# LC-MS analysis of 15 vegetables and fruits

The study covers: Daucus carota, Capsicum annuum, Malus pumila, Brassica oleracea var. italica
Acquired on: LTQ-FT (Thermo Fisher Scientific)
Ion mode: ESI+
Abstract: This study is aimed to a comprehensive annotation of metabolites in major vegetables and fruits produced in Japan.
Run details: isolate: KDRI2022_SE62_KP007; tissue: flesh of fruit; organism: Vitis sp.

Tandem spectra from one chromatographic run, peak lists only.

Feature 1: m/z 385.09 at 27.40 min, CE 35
mz_array = [366.99, 294.99, 324.96, 277.00, 348.89, 307.00, 264.95, 258.96, 336.97, 289.06, 304.83, 319.02, 339.02, 331.02, 327.47, 338.34, 253.21, 279.12, 301.07, 313.06, 270.25, 354.46, 269.15]
intensity_array = [100, 69, 51, 46, 29, 11, 10, 9, 5, 5, 3, 2, 2, 2, 2, 2, 2, 2, 2, 1, 1, 1, 1]

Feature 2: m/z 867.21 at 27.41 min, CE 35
mz_array = [579.20, 697.13, 517.18, 714.83, 577.08, 715.46, 588.88, 291.06, 427.08, 312.90, 849.16, 591.36, 425.24, 289.05, 535.32, 283.01, 545.25, 451.09, 547.28, 408.98, 391.49, 559.09, 781.59, 779.73, 261.36, 303.06, 679.05, 802.71]
intensity_array = [100, 86, 52, 32, 27, 24, 19, 18, 17, 15, 15, 15, 14, 13, 13, 12, 12, 11, 11, 10, 8, 8, 7, 7, 7, 7, 6, 6]

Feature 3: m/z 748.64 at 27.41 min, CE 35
mz_array = [712.16, 567.87, 729.94, 425.32, 439.44, 731.31, 628.33, 725.28, 651.94, 694.38, 704.04, 677.49, 610.46, 703.16, 585.59]
intensity_array = [100, 42, 41, 24, 23, 22, 17, 15, 15, 13, 13, 10, 7, 5, 3]

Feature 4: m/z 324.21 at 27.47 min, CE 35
mz_array = [268.14, 212.03, 278.86]
intensity_array = [100, 4, 2]

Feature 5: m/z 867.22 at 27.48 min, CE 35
mz_array = [579.04, 715.04, 577.14, 697.30, 427.24, 517.15, 409.24, 589.04, 743.85, 301.13, 247.12, 849.21, 297.33, 287.19, 699.29, 298.95, 535.21, 822.77, 290.94, 395.33, 603.48, 275.21, 411.34, 468.96, 420.76, 850.09, 545.47, 414.89]
intensity_array = [100, 78, 73, 69, 62, 58, 56, 43, 29, 27, 24, 23, 20, 19, 15, 13, 13, 13, 13, 13, 12, 12, 12, 11, 11, 11, 9, 9]

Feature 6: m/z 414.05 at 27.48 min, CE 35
mz_array = [324.08, 294.05, 396.22, 395.39, 198.90, 367.96, 365.69, 353.26, 378.00, 295.04, 301.30, 383.61, 275.37, 307.08, 405.15, 376.69, 379.01, 339.93, 355.20, 268.86, 242.29, 354.23, 368.94, 386.17]
intensity_array = [100, 16, 13, 9, 7, 6, 3, 3, 3, 2, 2, 2, 2, 2, 2, 1, 1, 1, 1, 1, 1, 1, 1, 1]

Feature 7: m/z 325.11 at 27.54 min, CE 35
mz_array = [268.19, 269.17, 288.83, 212.09, 270.94, 306.93, 163.00, 144.96]
intensity_array = [100, 18, 11, 3, 2, 2, 1, 1]

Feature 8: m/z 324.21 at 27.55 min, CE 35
mz_array = [268.14, 212.09, 278.98, 306.10]
intensity_array = [100, 2, 2, 1]

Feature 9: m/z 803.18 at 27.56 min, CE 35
mz_array = [767.31, 641.21, 683.28, 731.21, 719.31, 665.10, 749.24, 785.20, 590.10, 536.15, 692.08, 647.28, 566.25, 656.34, 650.97, 710.28, 707.22, 689.33, 622.94, 701.04, 496.19, 341.17, 784.36, 340.43, 442.92, 741.49, 460.02, 382.38]
intensity_array = [100, 75, 66, 40, 25, 22, 8, 7, 6, 6, 5, 3, 3, 3, 3, 2, 2, 2, 2, 2, 2, 2, 2, 2, 2, 1, 1, 1]

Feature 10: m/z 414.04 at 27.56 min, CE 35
mz_array = [324.01, 395.94, 294.09, 396.83, 301.25, 395.17, 353.87, 321.88, 369.05, 224.30, 357.67, 339.63, 332.87, 275.99, 258.77, 288.13, 302.20, 368.11, 199.12, 234.19, 285.13, 335.54, 313.48, 404.66, 354.58, 165.05]
intensity_array = [100, 16, 15, 4, 4, 4, 3, 3, 2, 2, 2, 2, 2, 2, 2, 2, 2, 2, 2, 2, 1, 1, 1, 1, 1, 1]

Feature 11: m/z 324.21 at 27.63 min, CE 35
mz_array = [268.18, 212.14, 278.96]
intensity_array = [100, 3, 1]

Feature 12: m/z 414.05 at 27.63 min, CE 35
mz_array = [324.07, 395.97, 293.99, 301.18, 234.17, 377.83, 372.96, 385.48, 354.07, 252.45, 295.13, 405.03, 211.34, 339.73, 315.14, 216.97, 396.87, 251.10, 401.89, 369.01, 306.04, 382.49, 404.25]
intensity_array = [100, 19, 16, 4, 3, 3, 3, 2, 2, 2, 2, 2, 2, 2, 1, 1, 1, 1, 1, 1, 1, 1, 1]
